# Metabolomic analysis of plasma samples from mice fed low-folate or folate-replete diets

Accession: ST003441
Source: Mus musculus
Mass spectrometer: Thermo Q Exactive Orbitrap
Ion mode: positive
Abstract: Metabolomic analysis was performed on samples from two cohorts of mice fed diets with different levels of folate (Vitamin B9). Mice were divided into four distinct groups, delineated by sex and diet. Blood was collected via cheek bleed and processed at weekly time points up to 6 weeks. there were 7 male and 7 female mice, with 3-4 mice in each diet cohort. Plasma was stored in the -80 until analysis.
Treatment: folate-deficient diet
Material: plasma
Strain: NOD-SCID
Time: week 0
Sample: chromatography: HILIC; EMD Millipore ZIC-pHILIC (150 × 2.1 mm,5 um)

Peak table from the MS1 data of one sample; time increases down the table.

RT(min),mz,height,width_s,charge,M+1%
19.52,212.174,1.3e5,5,-,-
19.54,175.119,5.3e5,81,-,-
19.54,194.085,4.1e5,86,-,-
19.54,212.014,1.7e5,12,-,-
19.56,313.175,1.3e5,89,-,-
19.58,173.117,1.1e5,91,-,-
19.60,130.086,1.9e5,123,-,-
19.65,186.124,1.4e5,122,-,-
19.67,202.922,1.3e5,63,-,-
19.67,141.051,1.1e5,85,-,-
19.67,74.096,1.1e5,117,-,-
19.73,212.109,1.4e5,78,-,-
19.73,82.014,1.2e5,77,-,-
19.75,383.217,3.0e5,94,-,-
19.81,193.133,1.2e5,83,-,-
19.81,154.044,1.1e5,95,-,-
19.83,214.099,3.9e5,84,-,-
19.83,120.024,1.2e5,73,-,-
19.83,173.154,1.1e5,120,-,-
19.85,374.903,2.7e5,55,-,-
19.85,311.944,1.2e5,33,-,-
19.87,212.103,2.8e5,22,-,-
19.87,150.027,1.3e5,117,-,-
19.87,297.960,1.1e5,50,-,-
19.89,236.073,3.3e5,61,-,-
19.89,405.199,3.0e5,64,-,-
19.89,212.014,1.6e5,18,-,-
19.89,172.116,1.4e5,90,-,-
19.89,97.991,1.1e5,77,-,-
19.91,118.086,1.3e6,121,-,-
19.91,112.087,7.6e5,39,-,-
19.91,88.076,6.6e5,299,-,-
19.91,212.084,3.9e5,80,-,-
19.91,123.040,3.8e5,85,-,-
19.91,90.091,3.1e5,301,-,-
19.91,143.040,2.6e5,84,-,-
19.91,194.118,2.5e5,107,-,-
19.91,261.121,1.1e5,51,-,-
19.91,162.929,1.1e5,50,-,-
19.93,235.080,5.6e5,60,-,-
